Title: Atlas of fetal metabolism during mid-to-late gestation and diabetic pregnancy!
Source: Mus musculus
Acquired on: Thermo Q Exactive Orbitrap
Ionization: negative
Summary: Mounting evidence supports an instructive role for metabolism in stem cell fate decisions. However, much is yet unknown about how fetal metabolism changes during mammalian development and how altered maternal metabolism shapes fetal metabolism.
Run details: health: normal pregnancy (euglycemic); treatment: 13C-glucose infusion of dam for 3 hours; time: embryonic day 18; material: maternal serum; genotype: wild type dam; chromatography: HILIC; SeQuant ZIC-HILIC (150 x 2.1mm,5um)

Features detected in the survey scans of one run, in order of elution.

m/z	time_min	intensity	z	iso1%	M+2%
152.9941	5.75	3.9e5	-	-	-
372.9689	5.75	3.3e5	1	15	5
182.9376	5.75	1.1e5	-	-	-
371.9726	5.75	8.7e4	-	-	-
265.0430	5.75	8.5e4	-	-	-
116.1037	5.75	7.3e4	-	-	-
215.0547	5.75	6.3e4	-	-	-
184.9663	5.75	6.1e4	-	-	-
397.0634	5.75	3.7e4	-	-	-
81.0442	5.75	3.5e4	-	-	-
454.1480	5.75	3.2e4	-	-	-
213.0003	5.75	3.0e4	-	-	-
129.0570	5.75	2.8e4	-	-	-
243.0860	5.75	2.7e4	-	-	-
450.9463	5.75	2.6e4	-	-	-
641.1699	5.75	2.4e4	-	-	-
329.0864	5.75	2.2e4	-	-	-
417.1512	5.75	2.1e4	-	-	-
181.0349	5.75	1.8e4	-	-	-
116.0869	5.75	1.7e4	-	-	-
480.1380	5.80	1.7e5	1	17	-
239.5654	5.80	1.4e5	2	19	-
233.0765	5.80	7.0e4	-	-	-
165.0751	5.80	5.8e4	-	-	-
143.0445	5.80	3.6e4	-	-	-
111.0071	5.80	3.3e4	-	-	-
364.9834	5.80	3.2e4	-	-	-
390.9797	5.80	3.0e4	-	-	-
306.0567	5.80	2.3e4	-	-	-
190.9861	5.80	2.2e4	-	-	-
290.0278	5.80	2.0e4	-	-	-
654.1519	5.80	1.9e4	-	-	-
172.9563	5.85	3.5e5	-	-	-
151.0244	5.85	3.3e5	1	6	-
206.0452	5.85	1.1e5	-	-	-
250.0353	5.85	8.7e4	-	-	-
192.0863	5.85	4.9e4	-	-	-
253.0917	5.85	3.3e4	-	-	-
134.9713	5.85	3.1e4	-	-	-
208.0687	5.85	3.0e4	-	-	-
129.0370	5.85	2.5e4	-	-	-
502.1201	5.85	2.4e4	-	-	-
140.9764	5.85	2.3e4	-	-	-
251.0025	5.85	2.0e4	-	-	-
272.0176	5.85	1.9e4	-	-	-
631.1777	5.85	1.6e4	-	-	-
168.0763	5.91	4.3e5	1	7	-
147.0282	5.91	2.2e5	1	6	-
152.0005	5.91	1.1e5	-	-	-
178.0163	5.91	5.8e4	-	-	-
160.0058	5.91	5.7e4	-	-	-
154.9456	5.91	4.6e4	-	-	-
108.0277	5.91	4.0e4	-	-	-
326.9595	5.91	4.0e4	-	-	-
114.0405	5.91	3.1e4	-	-	-
257.9234	5.91	2.5e4	-	-	-
209.0890	5.91	2.2e4	-	-	-
288.0200	5.91	2.1e4	-	-	-
784.1466	5.91	2.0e4	-	-	-
116.9268	5.91	1.7e4	-	-	-
288.0566	5.91	1.7e4	-	-	-
313.0017	5.91	1.7e4	-	-	-
194.9042	5.91	1.6e4	-	-	-
217.1067	5.96	3.8e5	1	11	-
105.0177	5.96	3.1e5	1	8	-
258.9198	5.96	8.5e4	-	-	-
183.0267	5.96	7.1e4	-	-	-
276.9303	5.96	6.5e4	-	-	-
342.0413	5.96	5.9e4	-	-	-
235.9522	5.96	4.6e4	-	-	-
402.0916	5.96	3.8e4	-	-	-
411.0877	5.96	3.3e4	-	-	-
302.0536	5.96	2.9e4	-	-	-
114.0221	5.96	2.7e4	-	-	-
361.0722	5.96	2.7e4	-	-	-
179.0336	5.96	2.5e4	-	-	-
283.0770	5.96	2.3e4	-	-	-
116.0159	5.96	2.3e4	-	-	-
131.0697	5.96	2.3e4	-	-	-
304.9797	5.96	2.2e4	-	-	-
343.0617	5.96	2.1e4	-	-	-
197.9561	5.96	2.0e4	-	-	-
361.0058	5.96	1.9e4	-	-	-
129.9986	5.96	1.7e4	-	-	-
138.9859	5.96	1.5e4	-	-	-
157.0239	5.96	1.5e4	-	-	-
187.1072	6.01	2.8e5	1	10	-
305.0101	6.01	1.7e5	-	-	-
249.0062	6.01	1.6e5	-	-	-
293.0623	6.01	9.6e4	-	-	-
336.8969	6.01	7.3e4	1	26	-
140.0700	6.01	7.2e4	-	-	-
342.1325	6.01	5.3e4	-	-	-
178.0424	6.01	3.0e4	-	-	-
351.9814	6.01	2.8e4	-	-	-
145.0602	6.01	2.5e4	-	-	-
281.0129	6.01	2.4e4	-	-	-
432.0070	6.01	2.3e4	-	-	-
317.1103	6.01	2.0e4	-	-	-
335.9006	6.01	2.0e4	-	-	-
179.0460	6.01	1.9e4	-	-	-
227.0912	6.01	1.9e4	-	-	-
320.0883	6.01	1.6e4	-	-	-
300.0381	6.06	2.1e5	1	8	-
334.1005	6.06	1.2e5	-	-	-
242.0398	6.06	1.1e5	-	-	-
413.1345	6.06	8.7e4	1	18	-
184.0598	6.06	6.9e4	-	-	-
153.0273	6.06	6.9e4	-	-	-
128.0085	6.06	4.7e4	-	-	-
212.0218	6.06	4.5e4	-	-	-
300.0250	6.06	4.1e4	-	-	-
184.9873	6.06	4.0e4	-	-	-
180.1289	6.06	3.3e4	-	-	-
139.0054	6.06	2.8e4	-	-	-
602.2393	6.06	2.7e4	-	-	-
356.0822	6.06	2.6e4	-	-	-
461.9751	6.06	2.2e4	-	-	-
310.1282	6.06	2.1e4	-	-	-
869.7086	6.06	2.0e4	-	-	-
285.0804	6.06	2.0e4	-	-	-
218.0291	6.06	2.0e4	-	-	-
177.0328	6.06	1.9e4	-	-	-
162.0391	6.06	1.9e4	-	-	-
439.9927	6.06	1.8e4	-	-	-
545.1870	6.06	1.7e4	-	-	-
354.0302	6.12	4.2e5	1	12	7
151.0595	6.12	2.9e5	1	17	12
312.1187	6.12	2.1e5	1	16	-
399.0944	6.12	1.3e5	1	22	-
361.1390	6.12	1.2e5	-	-	-
405.1023	6.12	1.1e5	1	21	-
594.2074	6.12	8.5e4	-	-	-
795.2330	6.12	7.4e4	1	54	-
324.0710	6.12	7.4e4	1	36	-
218.0210	6.12	6.1e4	-	-	-
966.4551	6.12	5.9e4	-	-	-
586.1756	6.12	5.1e4	-	-	-
263.0985	6.12	4.6e4	-	-	-
966.7885	6.12	4.5e4	-	-	-
333.0108	6.12	4.4e4	-	-	-
309.0057	6.12	3.8e4	-	-	-
869.9097	6.12	3.7e4	-	-	-
966.3439	6.12	3.5e4	3	128	-
966.2329	6.12	3.2e4	3	217	-
332.1336	6.12	3.1e4	-	-	-
967.1226	6.12	2.9e4	-	-	-
421.0764	6.12	2.7e4	-	-	-
244.1177	6.12	2.6e4	-	-	-
251.0662	6.12	2.5e4	-	-	-
181.0619	6.12	2.4e4	-	-	-
308.0561	6.12	2.2e4	-	-	-
255.0337	6.12	2.0e4	-	-	-
276.0532	6.12	2.0e4	-	-	-
369.1084	6.12	1.9e4	-	-	-
154.0694	6.12	1.8e4	-	-	-
156.0764	6.12	1.8e4	-	-	-
278.0424	6.12	1.7e4	-	-	-
573.1031	6.12	1.7e4	-	-	-
223.0712	6.12	1.6e4	-	-	-
360.1288	6.12	1.6e4	-	-	-
201.0863	6.12	1.5e4	-	-	-
215.1024	6.12	1.5e4	-	-	-
269.2476	6.12	1.4e4	-	-	-
252.1077	6.17	1.8e5	-	-	-
277.0851	6.17	1.4e5	1	21	-
362.0760	6.17	1.2e5	-	-	-
215.0911	6.17	7.9e4	-	-	-
522.2432	6.17	5.8e4	-	-	-
544.2248	6.17	5.5e4	-	-	-
180.5337	6.17	5.2e4	-	-	-
114.0180	6.17	4.0e4	-	-	-
184.9304	6.17	3.7e4	-	-	-
179.9999	6.17	3.3e4	-	-	-
178.0530	6.17	3.3e4	-	-	-
401.1546	6.17	3.2e4	-	-	-
869.8091	6.17	2.7e4	-	-	-
174.0758	6.17	2.5e4	-	-	-
204.0285	6.17	2.5e4	-	-	-
247.0812	6.17	1.9e4	-	-	-
229.0469	6.22	2.4e5	-	-	-
341.1701	6.22	2.3e5	1	16	-
132.0286	6.22	1.8e5	-	-	-
220.0812	6.22	1.0e5	-	-	-
115.0020	6.22	8.8e4	-	-	-
339.1906	6.22	8.4e4	-	-	-
316.9793	6.22	6.9e4	-	-	-
159.0759	6.22	6.4e4	-	-	-
120.0649	6.22	5.6e4	-	-	-
520.2636	6.22	4.7e4	-	-	-
217.0816	6.22	3.7e4	-	-	-
346.1602	6.22	3.4e4	-	-	-
135.0220	6.22	2.9e4	-	-	-
552.2569	6.22	2.9e4	-	-	-
295.0828	6.22	2.7e4	-	-	-
309.0199	6.22	2.7e4	-	-	-
141.0652	6.22	2.6e4	-	-	-
258.0137	6.22	2.6e4	-	-	-
246.0971	6.22	2.6e4	-	-	-
230.1020	6.22	2.6e4	-	-	-
